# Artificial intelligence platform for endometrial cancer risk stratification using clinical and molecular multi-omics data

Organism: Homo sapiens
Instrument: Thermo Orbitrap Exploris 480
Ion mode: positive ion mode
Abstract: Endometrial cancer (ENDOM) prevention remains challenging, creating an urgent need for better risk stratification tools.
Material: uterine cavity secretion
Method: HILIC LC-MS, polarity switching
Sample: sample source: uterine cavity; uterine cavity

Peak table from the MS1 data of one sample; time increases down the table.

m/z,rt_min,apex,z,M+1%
561.398,7.62,6.2e5,-,-
186.912,7.64,1.8e6,-,-
226.905,7.64,7.0e5,-,-
104.992,7.65,5.0e6,-,-
164.930,7.65,3.1e6,-,-
142.948,7.65,1.3e6,-,-
268.915,7.65,1.0e6,-,-
583.149,7.66,5.8e5,-,-
645.332,7.67,3.3e6,1,27
790.833,7.67,1.9e6,2,70
84.045,7.67,8.4e5,-,-
612.128,7.67,7.9e5,1,26
634.110,7.67,6.1e5,-,-
801.823,7.67,6.0e5,2,82
426.992,7.68,7.0e5,-,-
410.005,7.69,4.1e6,1,14
405.010,7.69,9.4e5,-,-
625.005,7.69,7.2e5,-,-
127.098,7.69,6.2e5,-,-
388.023,7.70,7.1e6,1,13
304.067,7.70,3.9e6,1,14
194.045,7.70,2.7e6,1,10
431.987,7.70,2.3e6,-,-
709.092,7.70,1.3e6,1,27
453.969,7.70,1.2e6,-,-
360.033,7.70,1.2e6,1,15
731.074,7.70,1.2e6,1,28
687.111,7.70,9.4e5,1,34
753.056,7.70,9.3e5,1,33
382.015,7.70,8.9e5,-,-
240.051,7.70,7.4e5,-,-
403.997,7.70,7.1e5,-,-
130.050,7.70,6.9e5,-,-
603.024,7.70,6.6e5,-,-
775.038,7.70,6.2e5,-,-
493.961,7.70,5.7e5,-,-
276.072,7.72,2.0e6,1,12
286.056,7.72,2.0e6,-,-
258.061,7.72,1.7e6,1,15
212.056,7.72,1.6e6,-,-
507.982,7.73,6.1e5,-,-
176.034,7.73,5.7e5,-,-
444.032,7.74,7.0e5,-,-
311.270,7.75,3.9e6,1,21
744.838,7.75,1.8e6,2,76
333.251,7.75,1.5e6,-,-
755.829,7.75,5.8e5,2,52
568.185,7.76,1.9e6,1,24
118.086,7.77,3.1e6,-,-
551.967,7.77,2.1e6,1,14
253.082,7.77,1.3e6,-,-
130.098,7.77,7.6e5,-,-
234.088,7.78,8.5e5,-,-
529.985,7.79,3.6e6,1,13
508.003,7.81,7.5e6,1,12
573.949,7.81,1.2e6,1,16
595.931,7.81,7.0e5,-,-
450.158,7.82,1.0e6,1,17
451.080,7.82,6.9e5,-,-
429.098,7.83,2.4e6,1,21
85.029,7.83,2.1e6,-,-
549.140,7.83,1.3e6,-,-
499.080,7.83,9.9e5,-,-
511.101,7.83,8.4e5,-,-
97.029,7.83,8.3e5,-,-
232.141,7.83,7.1e5,-,-
543.132,7.84,5.4e6,1,20
600.469,7.84,9.7e5,-,-
647.118,7.84,9.4e5,1,26
966.341,7.84,7.2e5,1,41
512.416,7.84,6.3e5,-,-
609.162,7.84,6.3e5,1,32
644.494,7.84,5.6e5,-,-
522.203,7.85,1.3e6,1,19
255.218,7.86,9.4e5,1,19
584.133,7.87,3.5e6,1,22
325.113,7.87,8.2e5,-,-
188.176,7.87,7.0e5,-,-
690.159,7.88,1.2e6,1,21
646.196,7.88,6.6e5,-,-
628.097,7.88,5.6e5,-,-
606.115,7.89,1.8e6,1,24
688.521,7.89,9.0e5,-,-
732.547,7.89,7.8e5,-,-
427.096,7.91,2.0e6,1,20
449.078,7.91,1.2e6,1,17
526.175,7.91,7.3e5,-,-
331.148,7.91,6.7e5,-,-
641.155,7.92,1.2e6,1,22
663.137,7.92,5.9e5,-,-
315.153,7.95,6.0e5,-,-
175.119,7.96,4.6e6,-,-
185.990,7.96,3.9e6,-,-
207.972,7.96,3.6e6,-,-
124.938,7.96,9.8e5,-,-
305.949,7.96,6.6e5,-,-
167.980,7.96,5.9e5,-,-
801.898,7.98,5.6e5,2,104
505.987,7.99,7.7e5,-,-
173.140,7.99,7.4e5,-,-
247.965,7.99,7.3e5,-,-
338.176,8.00,1.5e6,1,16
217.130,8.00,5.9e5,-,-
657.375,8.02,7.3e5,2,71
505.004,8.03,1.2e6,-,-
293.182,8.04,6.9e5,-,-
295.150,8.07,1.8e6,1,14
164.008,8.08,4.2e6,-,-
586.338,8.08,2.8e6,2,52
446.261,8.08,1.6e6,1,18
457.169,8.08,1.4e6,1,22
348.991,8.08,1.3e6,-,-
229.089,8.08,8.5e5,-,-
479.151,8.08,8.2e5,1,26
223.634,8.08,8.1e5,2,22
597.329,8.08,7.5e5,2,64
284.172,8.08,6.4e5,-,-
272.172,8.08,6.1e5,-,-
370.973,8.08,6.0e5,-,-
142.026,8.09,6.1e6,-,-
120.966,8.09,1.8e6,-,-
327.009,8.09,6.5e5,-,-
246.110,8.09,6.2e5,-,-
468.390,8.11,9.7e5,-,-
600.468,8.11,9.6e5,-,-
304.300,8.11,7.5e5,-,-
732.547,8.14,6.2e5,-,-
621.857,8.14,6.2e5,-,-
776.573,8.14,5.7e5,-,-
819.824,8.16,1.4e6,2,87
744.083,8.16,1.3e6,-,-
808.833,8.17,2.2e6,2,69
369.056,8.17,6.8e5,-,-
556.138,8.18,3.2e6,1,30
118.086,8.21,4.5e6,-,-
104.107,8.21,4.3e6,-,-
132.077,8.21,4.0e6,-,-
128.954,8.21,2.8e6,-,-
204.123,8.21,2.5e6,-,-
258.111,8.21,1.9e6,-,-
578.120,8.21,1.3e6,-,-
280.092,8.21,1.2e6,-,-
331.148,8.21,7.8e5,-,-
273.145,8.21,6.4e5,-,-
367.139,8.22,3.6e6,-,-
309.166,8.22,2.6e6,-,-
125.000,8.22,2.6e6,-,-
268.105,8.22,1.4e6,-,-
538.127,8.22,1.3e6,-,-
701.086,8.22,1.3e6,-,-
389.121,8.22,1.1e6,-,-
128.071,8.22,1.0e6,-,-
651.115,8.22,1.0e6,-,-
98.984,8.22,9.8e5,-,-
723.068,8.22,7.2e5,-,-
818.207,8.22,6.8e5,-,-
276.156,8.22,6.6e5,-,-
70.572,8.22,6.5e5,-,-
657.123,8.23,5.0e6,1,28
679.105,8.23,2.8e6,1,32
484.116,8.23,2.6e6,1,22
595.148,8.23,6.1e5,-,-
86.097,8.24,4.4e6,1,9
307.083,8.24,9.7e5,-,-
291.155,8.25,1.9e6,-,-
849.249,8.25,6.5e5,-,-
368.143,8.25,5.6e5,-,-
222.029,8.26,4.7e6,1,7
146.982,8.26,3.1e6,-,-
186.077,8.26,2.0e6,-,-
399.145,8.27,3.1e6,-,-
775.212,8.28,1.9e6,1,33
207.059,8.28,1.6e6,-,-
797.194,8.28,8.6e5,-,-
168.964,8.28,6.6e5,-,-
980.339,8.28,5.9e5,-,-
250.094,8.29,1.4e6,-,-
682.312,8.29,1.1e6,3,101
284.033,8.29,1.0e6,-,-
287.245,8.29,7.3e5,-,-
983.749,8.29,7.2e5,-,-
363.698,8.29,5.9e5,-,-
228.037,8.31,1.2e6,-,-
1011.742,8.34,1.1e6,-,-
234.088,8.34,6.0e5,-,-
582.165,8.35,2.0e6,1,25
1011.541,8.35,1.3e6,-,-
1011.942,8.35,8.2e5,-,-
742.202,8.37,1.6e6,-,-
357.123,8.37,6.5e5,-,-
491.185,8.37,6.3e5,-,-
262.051,8.39,4.2e6,-,-
1012.141,8.39,6.7e5,-,-
770.281,8.39,5.9e5,-,-
304.162,8.40,1.8e6,-,-
1120.265,8.42,1.3e6,3,109
1121.662,8.43,1.3e6,-,-
1123.197,8.43,1.3e6,-,-
1120.065,8.43,1.2e6,3,111
185.071,8.43,9.1e5,-,-
